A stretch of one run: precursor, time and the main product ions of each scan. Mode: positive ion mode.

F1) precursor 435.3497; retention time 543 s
<mz>113.102 129.108 129.121 131.107 143.112 145.123 163.131 191.906 199.167 201.174 203.166 217.177 267.169 289.243 321.250 363.285 417.426 420.406</mz>
<y>34.8 48.4 35.2 100.0 41.4 40.2 35.9 35.2 45.3 46.5 43.0 63.7 34.0 33.6 44.1 43.8 31.6 33.6</y>

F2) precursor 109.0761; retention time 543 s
<mz>106.020 109.074</mz>
<y>17.1 100.0</y>

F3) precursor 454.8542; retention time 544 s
<mz>122.039 149.033 241.032 284.821 284.908 289.224 290.829 303.828 320.860 347.287 374.283 401.275 408.919 411.746 441.318 453.129 453.232</mz>
<y>78.7 72.8 57.3 37.9 58.3 58.3 43.7 81.5 15.5 100.0 64.1 45.6 75.7 52.4 56.3 86.4 35.0</y>

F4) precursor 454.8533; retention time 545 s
<mz>114.093 161.113 264.233 287.003 329.306 369.258 370.244 383.272 430.772 431.182 448.190 452.439 453.345</mz>
<y>100.0 41.0 49.2 55.8 59.8 32.0 66.4 52.4 69.7 54.1 42.6 45.1 43.4</y>

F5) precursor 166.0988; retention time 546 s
<mz>98.094 120.090 121.080 125.073 125.091 148.083 149.025 166.101</mz>
<y>14.0 20.2 18.4 26.9 36.5 14.7 17.7 100.0</y>

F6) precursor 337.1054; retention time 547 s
<mz>135.000 179.069 250.066 283.914 293.255 335.231 337.101</mz>
<y>2.9 18.1 12.0 15.4 16.4 23.8 100.0</y>

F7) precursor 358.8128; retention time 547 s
<mz>80.952 163.073 185.887 190.900 192.900 219.083 357.219</mz>
<y>53.0 16.5 19.0 85.0 23.0 37.0 100.0</y>

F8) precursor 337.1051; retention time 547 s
<mz>97.909 167.918 231.135 320.286 335.223 337.104</mz>
<y>3.7 12.2 9.1 9.1 6.9 100.0</y>

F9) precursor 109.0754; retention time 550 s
<mz>108.516 109.076</mz>
<y>27.0 100.0</y>

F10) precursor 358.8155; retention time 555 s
<mz>184.885 190.059 190.907 208.911 300.984 313.195 343.267 357.223</mz>
<y>44.5 6.9 100.0 31.8 43.4 44.5 30.1 83.3</y>

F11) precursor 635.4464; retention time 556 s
<mz>101.094 115.075 175.138 201.144 309.204 310.204 325.246 327.255 328.259 329.268 349.223 363.249 410.272 491.331 492.341 535.916 627.716 635.448</mz>
<y>3.7 3.3 3.6 2.1 8.6 2.5 4.0 11.6 4.6 2.4 2.3 2.4 2.8 4.6 3.3 2.5 2.6 100.0</y>

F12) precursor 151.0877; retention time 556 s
<mz>132.707</mz>
<y>100.0</y>

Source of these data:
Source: Homo sapiens
Acquired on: maXis
Preparation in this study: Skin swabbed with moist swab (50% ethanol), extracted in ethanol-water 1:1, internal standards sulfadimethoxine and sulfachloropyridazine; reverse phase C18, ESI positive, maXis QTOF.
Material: facial skin swab
Clinical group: healthy
Extract: ethanol-water 1:1
Method: C18 reverse phase, ESI positive, maXis
Data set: Shiseido skin samples
Tags: skin, beauty products
